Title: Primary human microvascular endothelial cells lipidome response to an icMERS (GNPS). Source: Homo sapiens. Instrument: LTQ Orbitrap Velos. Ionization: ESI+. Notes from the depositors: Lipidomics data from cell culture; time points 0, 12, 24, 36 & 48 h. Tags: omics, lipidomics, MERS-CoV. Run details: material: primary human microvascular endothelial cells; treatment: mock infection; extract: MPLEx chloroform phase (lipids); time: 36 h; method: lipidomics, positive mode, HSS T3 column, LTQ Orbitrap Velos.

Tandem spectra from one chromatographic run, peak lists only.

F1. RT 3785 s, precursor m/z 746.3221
# MZ|Relative intensity
184.0852|96.8
185.1378|1.3
304.0354|1.9
339.2100|1.5
340.2961|1.2
353.4147|1.3
364.3503|2.8
365.2770|2.5
368.4012|1.1
378.2835|3.8
379.2988|3.3
392.4034|3.6
393.3845|3.7
406.3019|1.2
407.4182|2.3
408.4007|1.6
432.4193|1.1
433.3652|1.8
603.3649|1.1
604.7776|10.0
605.6266|100.0
606.6725|1.2
685.8074|2.8
686.8716|1.6
687.8423|1.4
699.6852|1.5
709.6528|2.2
710.6528|1.1
716.4953|1.0
727.7224|21.1
728.7399|8.7
729.6966|2.9

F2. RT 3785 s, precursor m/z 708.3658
# MZ|Relative intensity
95.0862|3.2
96.9802|4.0
184.0728|100.0
185.0767|22.0
186.0779|8.8
231.0774|4.6
238.9336|3.8
339.3260|13.6
351.2880|7.1
377.2033|3.5
495.2655|9.1
551.3269|48.5
603.3237|3.4
607.3885|65.1
652.4825|4.9
656.5580|3.5
658.9572|3.5
663.4516|34.6

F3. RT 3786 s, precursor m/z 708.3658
# MZ|Relative intensity
184.0602|12.4
185.0654|2.1
255.1497|1.3
311.3468|1.1
333.3505|3.2
339.3417|3.8
340.0840|4.0
351.4191|11.9
352.4375|3.1
494.5223|3.1
523.5516|1.7
534.8512|1.4
535.8892|2.2
564.8691|2.3
565.7112|1.3
567.7552|1.3
576.6964|1.2
583.6370|1.5
596.6182|1.1
607.5219|5.1
621.3936|2.0
634.5964|1.1
645.7260|2.1
648.7020|1.9
650.9561|2.5
651.6156|3.9
652.6023|8.2
655.6813|2.5
661.9075|2.9
663.4856|100.0
672.9225|1.4
673.7746|7.3
678.7316|1.4
689.8803|13.8
690.7210|27.2
691.7662|13.7

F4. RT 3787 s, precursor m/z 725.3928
# MZ|Relative intensity
137.1214|1.2
165.2057|1.9
179.2228|1.2
333.3568|30.2
339.9947|26.6
351.3030|100.0
351.9343|2.9
705.8398|2.3
706.9772|5.6
708.2927|64.5

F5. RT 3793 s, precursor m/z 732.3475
# MZ|Relative intensity
104.9116|1.6
107.0098|1.5
147.8537|1.4
161.0417|1.5
184.0726|100.0
213.0677|1.8
237.1975|1.8
584.0757|1.9
732.3521|56.6

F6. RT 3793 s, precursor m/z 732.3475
# MZ|Relative intensity
184.0931|100.0
251.2845|3.5
280.1479|2.3
292.2648|3.2
293.1176|2.5
346.3439|3.2
364.2972|7.0
365.2817|3.2
367.3480|2.7
392.4111|11.8
393.3535|10.2
394.3337|2.4
420.3484|14.0
450.4583|3.0
475.4772|5.5
559.6058|2.9
574.5320|2.6
578.7911|2.4
591.5526|42.1
599.8263|3.5
634.5990|2.4
643.6433|2.6
658.5715|6.6
669.6794|5.7
671.7635|3.1
672.6177|10.3
673.6505|5.4
676.7881|7.8
686.7234|3.9
696.0237|4.1
696.6883|6.3
697.6929|9.8
702.8036|2.9
713.7343|18.1
714.7020|52.3
715.6910|6.3

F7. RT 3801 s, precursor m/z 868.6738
# MZ|Relative intensity
184.0254|94.9
184.9579|1.2
309.3153|2.2
524.4179|1.9
584.3604|2.4
661.6604|1.5
681.6201|1.6
682.5899|1.8
683.6201|100.0
699.8297|1.4
727.7199|1.2
770.6817|1.2
781.6541|2.1
791.8455|1.2
808.9151|1.5
809.7802|3.7
810.7606|1.5
812.5815|1.1
825.7055|7.6
850.1402|3.4
850.8672|5.2
851.6584|4.3

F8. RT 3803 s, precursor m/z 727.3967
# MZ|Relative intensity
180.1017|2.1
251.1958|5.1
309.6691|1.5
333.3394|8.7
334.3810|10.8
335.3856|8.7
339.8516|9.6
341.1594|4.3
342.0735|18.9
351.3704|61.9
352.3976|31.6
353.3998|34.7
362.3313|2.4
364.1839|2.5
365.3860|1.7
418.3797|1.6
422.1954|1.6
453.3104|4.2
454.5424|7.8
458.5205|1.5
491.5095|2.0
502.3458|1.7
512.6725|3.1
524.5913|1.7
552.7665|3.1
570.6636|2.0
573.6019|1.9
580.5432|2.7
596.6547|3.5
611.8737|1.6
669.6935|3.0
671.7571|3.0
692.4690|2.3
706.1068|1.7
709.5059|35.6
710.4117|100.0

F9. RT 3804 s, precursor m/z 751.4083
# MZ|Relative intensity
184.0484|3.7
185.1010|1.5
339.9664|14.3
359.3909|1.6
364.3586|4.7
365.3495|2.3
371.0128|8.7
372.1312|5.0
373.0719|8.9
377.4002|8.7
387.3898|1.6
390.3288|5.7
391.3423|3.8
496.0245|1.7
510.0859|2.8
524.3085|3.1
538.2739|2.1
552.1988|3.9
566.3216|4.1
578.7052|1.1
580.3541|2.9
594.2830|3.0
608.2853|5.2
622.3979|3.5
626.7363|1.1
627.6893|2.0
636.2709|2.8
650.3583|4.2
653.7228|1.2
664.4756|4.4
692.3649|1.7
693.7952|1.6
695.6183|9.4
715.8749|1.1
732.8322|5.1
734.3693|100.0

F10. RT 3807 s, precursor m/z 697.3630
# MZ|Relative intensity
209.2098|2.3
249.2101|2.3
309.2761|26.3
310.3066|23.1
311.2961|46.6
323.2999|100.0
339.9866|32.4
341.2097|2.5
356.4310|2.0
386.3936|1.9
473.3912|2.2
529.5565|1.9
555.5936|1.9
557.6288|2.7
566.6870|2.7
569.6832|2.3
585.5811|3.0
599.6038|4.1
600.7466|2.1
623.6990|6.5
624.6788|3.0
637.7592|3.8
638.8571|2.7
639.7240|7.1
641.5421|85.3
650.7068|2.0
652.6516|2.3
653.8483|2.9
660.8860|3.9
661.8226|4.1
662.6653|1.9
669.5390|3.4
677.7408|1.9
678.9160|43.8
679.8591|99.3
680.5065|79.3

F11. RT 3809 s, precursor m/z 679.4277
# MZ|Relative intensity
97.0662|7.8
125.0323|7.7
137.1328|11.0
154.8786|9.0
184.0743|15.1
217.8987|7.7
222.1734|10.3
259.1306|9.3
473.5351|9.9
511.2413|100.0
549.3114|11.6
556.8972|10.0
567.3547|13.6
619.6487|25.2

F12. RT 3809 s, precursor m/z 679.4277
# MZ|Relative intensity
511.3822|2.0
567.3127|25.9
567.9149|1.2
619.6756|1.1
621.9606|1.4
623.3705|100.0
660.7407|1.8
661.7278|7.3
662.7539|2.6
